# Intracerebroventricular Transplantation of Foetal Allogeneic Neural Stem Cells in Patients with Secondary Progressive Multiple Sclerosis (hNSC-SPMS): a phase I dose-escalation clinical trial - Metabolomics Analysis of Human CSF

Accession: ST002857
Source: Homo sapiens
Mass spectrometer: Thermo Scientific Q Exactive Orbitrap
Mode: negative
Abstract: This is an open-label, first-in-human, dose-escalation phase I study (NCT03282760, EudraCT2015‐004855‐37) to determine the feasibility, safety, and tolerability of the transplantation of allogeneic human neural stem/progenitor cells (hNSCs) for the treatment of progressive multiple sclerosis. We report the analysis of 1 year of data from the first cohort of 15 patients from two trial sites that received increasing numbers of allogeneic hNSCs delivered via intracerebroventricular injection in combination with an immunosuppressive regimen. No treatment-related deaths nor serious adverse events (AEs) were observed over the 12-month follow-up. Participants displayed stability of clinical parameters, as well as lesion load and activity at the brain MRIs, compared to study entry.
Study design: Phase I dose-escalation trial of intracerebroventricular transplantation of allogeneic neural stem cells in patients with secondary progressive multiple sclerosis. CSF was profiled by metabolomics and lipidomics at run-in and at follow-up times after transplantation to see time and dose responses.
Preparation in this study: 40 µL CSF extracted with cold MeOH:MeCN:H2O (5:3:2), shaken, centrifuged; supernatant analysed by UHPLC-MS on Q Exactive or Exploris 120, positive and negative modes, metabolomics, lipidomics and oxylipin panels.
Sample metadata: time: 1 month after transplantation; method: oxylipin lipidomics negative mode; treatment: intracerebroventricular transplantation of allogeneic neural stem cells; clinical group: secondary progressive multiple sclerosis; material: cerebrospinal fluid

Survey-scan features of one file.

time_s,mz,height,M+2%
86,207.9494,2.5e4,-
86,346.8804,2.4e4,-
86,285.9275,2.2e4,-
86,132.0656,2.8e4,-
86,250.1200,2.2e4,-
86,729.1793,2.2e4,-
86,241.8922,3.4e4,-
86,255.1353,3.3e4,-
87,122.0601,2.4e4,-
88,327.8622,1.0e5,-
88,329.8592,1.1e5,-
88,146.9225,7.3e4,-
88,151.0868,5.8e4,-
88,293.8826,5.6e4,-
88,331.8560,3.9e4,-
88,182.0817,3.5e4,-
88,140.0820,3.1e4,-
88,182.9209,2.1e4,-
88,153.1025,7.3e4,-
88,193.0978,4.2e4,-
88,152.0708,3.1e4,-
88,211.1086,2.9e4,-
88,116.0342,2.2e4,-
89,345.9404,3.0e4,-
89,301.9142,8.7e4,-
89,183.1133,5.6e4,-
89,284.9559,4.3e4,-
89,315.9490,3.9e4,-
89,301.9586,2.9e4,-
90,312.9510,2.8e5,-
90,411.9591,2.1e5,-
90,329.9537,1.7e5,-
90,355.9693,7.7e4,-
90,403.9724,6.2e4,-
90,479.9707,5.7e4,-
90,255.9530,4.6e4,-
90,328.9951,4.5e4,-
90,303.9114,3.3e4,-
90,357.9656,2.7e4,-
90,240.0640,2.5e4,-
90,213.0254,2.4e5,-
90,311.9431,2.0e5,17
90,167.0195,9.3e4,-
90,283.9480,4.3e4,-
90,347.9198,4.2e4,-
90,307.9482,2.4e4,-
90,214.0248,2.2e4,-
90,357.9487,1.0e5,-
90,301.0000,6.9e4,-
90,302.9960,5.6e4,-
90,337.8910,5.3e4,-
90,302.9221,4.5e4,-
90,339.8879,3.7e4,-
90,469.9418,3.0e4,-
90,407.9308,2.8e4,-
90,459.9134,2.7e4,-
90,393.9437,2.3e4,-
91,129.0659,4.0e4,-
91,139.0867,2.7e4,-
91,190.0618,2.1e4,-
91,291.8852,9.7e4,-
91,181.0977,7.2e4,-
91,319.9247,2.3e4,-
92,232.9758,2.5e4,-
92,223.1087,2.4e4,-
92,175.0871,2.4e4,-
93,186.8992,3.1e4,-
93,202.1082,2.9e4,-
93,163.0869,7.3e4,-
93,207.1248,2.2e4,-
93,179.0820,7.0e4,-
93,154.0977,3.8e4,-
94,169.0976,6.8e4,-
94,285.9275,2.4e4,-
94,132.0445,2.2e4,-
95,196.8942,5.2e4,-
95,172.0510,2.7e4,-
95,118.9651,2.6e4,-
95,137.0711,2.0e5,-
95,167.0819,1.0e5,-
95,108.0443,6.7e4,-
95,222.1247,4.4e4,-
95,195.0771,3.8e4,-
95,168.0659,2.6e4,-
95,160.9979,2.6e4,-
95,175.0870,2.5e4,-
95,168.1135,5.2e4,-
96,138.9059,2.2e4,-
96,252.1356,2.5e4,-
96,215.8865,2.4e4,-
96,180.1136,2.1e4,-
97,127.0866,2.1e5,-
97,206.0932,9.0e4,-
97,150.0552,2.7e4,-
97,121.0589,2.2e4,-
97,170.0928,4.5e4,-
97,171.0769,4.4e4,-
97,191.0821,3.6e4,-
97,168.0771,7.1e4,-
97,245.9834,3.6e4,-
97,196.8847,2.8e4,-
97,172.0973,2.5e4,-
98,164.8947,4.1e4,-
98,179.9357,1.4e5,-
99,163.0506,2.6e4,-
99,209.8335,2.4e4,-
99,208.1089,7.5e4,-
99,217.9517,2.1e4,-
99,149.0712,1.4e5,-
99,187.0065,6.4e4,-
99,217.8655,2.5e4,-
99,190.9492,2.2e4,-
100,207.9309,2.7e5,-
100,235.9261,2.3e5,-
100,307.8564,9.7e4,-
100,183.0770,7.3e4,-
100,181.8969,4.9e4,-
100,131.0605,4.3e4,-
100,185.0926,2.9e4,-
100,256.1306,2.7e4,-
100,145.9299,6.7e4,-
100,138.0299,3.2e4,-
100,309.8567,3.1e4,-
100,218.9471,2.7e4,-
100,181.0613,2.6e4,-
100,125.8991,2.2e4,-
101,352.8721,2.1e4,-
101,105.9346,2.1e4,-
101,138.0551,1.3e5,-
102,153.0661,9.7e4,-
102,161.8491,2.4e4,-
102,163.8461,2.4e4,-
102,238.1198,2.4e4,-
102,141.0660,9.3e4,-
102,352.8544,4.3e4,-
102,278.8536,4.0e4,-
102,129.0295,2.4e4,-
102,345.8721,2.3e4,-
102,194.0931,1.2e5,-
102,182.0929,8.4e4,-
102,157.0611,4.5e4,-
102,222.0884,4.1e4,-
102,177.0664,3.5e4,-
102,137.0458,2.9e4,-
102,163.9406,2.7e4,-
102,176.0460,2.5e4,-
102,179.8412,2.2e4,-
102,250.1200,2.2e4,-
103,198.0881,4.2e4,-
103,161.0713,3.7e4,-
103,209.1042,3.4e4,-
103,209.0929,3.2e4,-
103,258.9789,2.7e4,-
103,146.9224,7.0e4,-
103,151.0392,4.2e4,-
103,224.0316,3.0e4,-
103,104.0422,2.4e4,-
103,117.0447,2.3e4,-
104,239.9031,9.0e4,-
104,141.0296,2.9e4,-
104,139.9071,2.2e4,-
104,190.0617,2.7e4,-
104,165.0662,9.8e4,-
104,150.0300,3.2e4,-
104,171.9332,2.2e4,-
105,210.0882,3.7e4,-
105,123.9454,3.4e4,-
105,149.0348,2.9e4,-
105,195.0884,2.6e4,-
105,205.0980,2.4e4,-
105,247.9627,6.1e4,-
105,183.9124,5.4e4,-
105,218.0934,3.8e4,-
105,212.1039,3.2e4,-
105,274.1315,2.8e4,-
105,223.9177,2.1e4,-
105,256.1306,2.1e4,-
106,147.0555,7.2e4,-
106,197.0928,5.9e4,-
106,310.8550,3.3e4,-
106,232.1092,3.2e4,-
106,202.9645,3.8e4,-
106,205.9356,2.2e4,-
106,253.9553,1.2e5,-
106,257.9138,4.4e4,-
106,234.1248,3.5e4,-
106,177.8441,2.5e4,-
106,297.8276,2.5e4,-
107,195.8105,7.4e4,-
107,166.9099,2.6e4,-
107,227.9126,2.5e4,-
107,214.0733,2.4e4,-
107,116.0342,2.4e4,-
107,236.1041,4.2e4,-
107,151.0617,3.4e4,-
107,263.1154,2.2e4,-
107,283.9299,2.2e4,-
107,196.0724,2.2e4,-
108,152.0821,4.0e4,-
108,144.9424,2.7e4,-
108,217.0727,2.5e4,-
108,135.0190,2.4e4,-
108,235.9445,2.1e5,-
108,164.9305,6.0e4,-
108,275.1517,2.7e4,-
108,327.9744,3.8e4,-
108,215.8684,3.3e4,-
108,125.8985,2.4e4,-
109,123.0553,2.2e5,-
109,107.0351,1.3e5,-
109,166.0979,1.1e5,-
109,197.8075,8.9e4,-
109,111.0552,5.7e4,-
109,199.8046,4.7e4,-
109,281.9504,4.4e4,-
109,224.1040,4.0e4,-
109,173.0461,4.0e4,-
109,237.0994,2.9e4,-
109,242.1048,2.7e4,-
109,150.0664,3.2e5,-
109,125.0710,2.1e5,-
109,121.0508,1.5e5,-
109,147.0668,1.1e5,-
109,138.0663,9.0e4,-
109,144.0558,8.2e4,-
109,220.1090,6.3e4,-
109,221.1043,6.3e4,-
109,202.0983,5.6e4,-
109,247.1202,5.3e4,-
109,194.9733,3.8e4,-
109,158.0716,3.4e4,-
109,191.0568,3.1e4,-
109,223.1199,2.8e4,-
109,200.0936,2.8e4,-
109,285.9274,2.8e4,-
109,215.8865,2.5e4,-
109,251.1152,2.5e4,-
109,129.0448,2.4e4,-
109,236.9123,2.4e4,-
109,186.0668,2.3e4,-
109,237.1357,2.2e4,-
109,213.0886,2.2e4,-
109,169.0502,2.1e4,-
110,120.0556,3.5e5,-
110,132.0557,2.3e5,-
110,164.0822,2.0e5,-
110,131.0354,1.7e5,-
110,159.0668,1.4e5,-
110,176.0823,1.1e5,-
110,191.0934,1.1e5,-
110,190.0981,9.4e4,-
110,146.0715,8.5e4,-
110,174.0667,7.4e4,-
110,188.0825,6.9e4,-
110,235.1201,6.1e4,-
110,233.1044,5.1e4,-
110,119.0603,4.7e4,-
110,161.0825,4.0e4,-
110,205.0728,4.0e4,-
110,230.1047,3.7e4,-
110,245.1042,3.7e4,-
110,259.1199,3.5e4,-
110,249.1359,3.4e4,-
110,232.1203,3.3e4,-
110,190.0730,3.2e4,-
110,210.1246,3.1e4,-
110,228.0890,2.8e4,-
110,260.1157,2.6e4,-
110,199.0619,2.5e4,-
110,335.9609,2.4e4,-
110,122.0713,2.4e4,-
110,184.0622,2.1e4,-
110,160.0872,2.1e4,-
110,171.0669,1.3e5,-
110,179.0931,3.7e4,-
110,231.0884,3.0e4,-
110,112.9980,2.6e4,-
110,183.8973,2.3e4,-
110,118.9651,2.3e4,-
110,258.1362,2.3e4,-
110,151.0055,2.2e4,-
110,203.0935,1.0e5,-
111,192.1138,4.5e4,-
111,147.9567,3.2e4,-
111,131.0432,2.1e4,-
111,133.0510,1.1e5,-
111,193.9263,7.7e4,-
111,229.1092,7.0e4,-
111,147.9203,5.4e4,-
111,174.0773,2.8e4,-
111,108.0555,2.5e4,-
112,146.9225,8.0e4,-
112,202.0730,4.4e4,-
112,204.0888,2.8e4,-
112,225.0075,1.9e5,-
112,107.0432,8.5e4,-
112,186.0780,5.6e4,-
112,134.0714,4.5e4,-
112,183.0664,3.3e4,-
112,256.1206,2.8e4,-
112,130.0400,3.1e5,-
112,146.9603,1.6e5,-
112,217.1093,1.1e5,-
112,114.9329,7.1e4,-
112,132.9224,6.2e4,-
112,198.0781,3.3e4,-
112,148.9178,3.3e4,-
112,135.0666,2.9e4,-
112,226.0068,2.7e4,-
112,212.0937,2.4e4,-
113,105.0446,7.2e4,-
113,179.1013,4.7e4,-
113,193.1090,4.0e4,-
113,219.1250,3.9e4,-
113,216.8535,3.4e4,-
113,139.9071,2.5e4,-
113,261.9144,2.4e4,-
113,215.0930,7.5e4,-
113,231.1250,4.2e4,-
113,191.9468,4.1e4,-
113,244.1205,3.8e4,-
114,205.1092,9.8e4,-
114,196.1088,6.4e4,-
114,213.0773,3.2e4,-
114,255.0878,3.1e4,-
114,180.1136,2.2e4,-
114,185.0817,5.5e4,-
114,218.1045,3.3e4,-
114,240.0640,2.6e4,-
115,117.9275,2.3e5,-
115,149.9360,9.1e4,-
115,118.9257,6.3e4,-
115,326.9036,2.5e4,-
115,190.9494,2.4e4,-
115,176.0922,4.4e4,-
116,194.9238,2.8e4,-
116,243.0183,6.2e4,-
116,144.9225,4.0e4,-
117,157.0862,1.7e5,-
117,263.1517,2.1e4,-
117,209.8335,2.3e4,-
117,225.0738,2.1e4,-
118,146.9224,7.5e4,-
118,136.8933,3.7e4,-
118,141.0547,2.5e4,-
119,329.9011,2.2e4,-
119,138.9059,2.3e4,-
120,146.9225,7.7e4,-
120,192.9284,6.0e4,-
121,273.0985,4.1e4,-
121,155.1069,3.4e4,-
122,136.8935,3.6e4,-
123,217.8655,2.1e4,-
123,165.0186,5.1e4,-
123,127.0390,4.0e4,-
123,288.0896,2.4e4,-
123,224.0928,2.6e4,-
125,297.1346,5.3e4,-
125,343.1402,4.5e4,-
125,212.1289,3.0e4,-
126,587.9789,3.3e4,-
126,257.8194,2.3e4,-
126,135.0442,7.2e4,-
126,178.9933,2.2e4,-
126,249.9783,2.1e5,-
126,596.0106,2.3e4,-
127,248.9605,3.6e4,-
127,239.9493,2.6e4,-
127,221.9831,2.6e4,-
128,221.8422,2.2e4,-
128,261.1357,3.7e4,-
129,281.9686,1.1e5,-
129,310.9633,1.1e5,-
129,300.9344,3.7e4,-
129,166.0866,3.4e4,-
129,377.9510,3.2e4,-
129,356.9875,2.9e4,-
129,308.9840,2.5e4,-
129,364.8909,2.4e4,-
129,255.0108,2.6e5,-
129,289.9061,2.0e5,-
129,301.9318,1.2e5,-
129,407.9843,5.9e4,-
129,266.9628,5.6e4,-
129,227.0926,5.5e4,-
129,262.9702,4.9e4,-
129,278.9944,4.4e4,-
129,322.0000,4.4e4,-
129,279.0309,3.8e4,-
129,255.1968,3.8e4,-
129,293.9001,3.5e4,-
129,223.9738,3.4e4,-
129,155.0705,3.4e4,-
129,236.9707,2.8e4,-
129,272.9738,2.3e4,-
130,220.9756,3.0e5,-
130,254.9370,2.1e5,-
130,382.0055,2.0e5,-
130,431.9616,1.7e5,-
130,166.0396,1.7e5,-
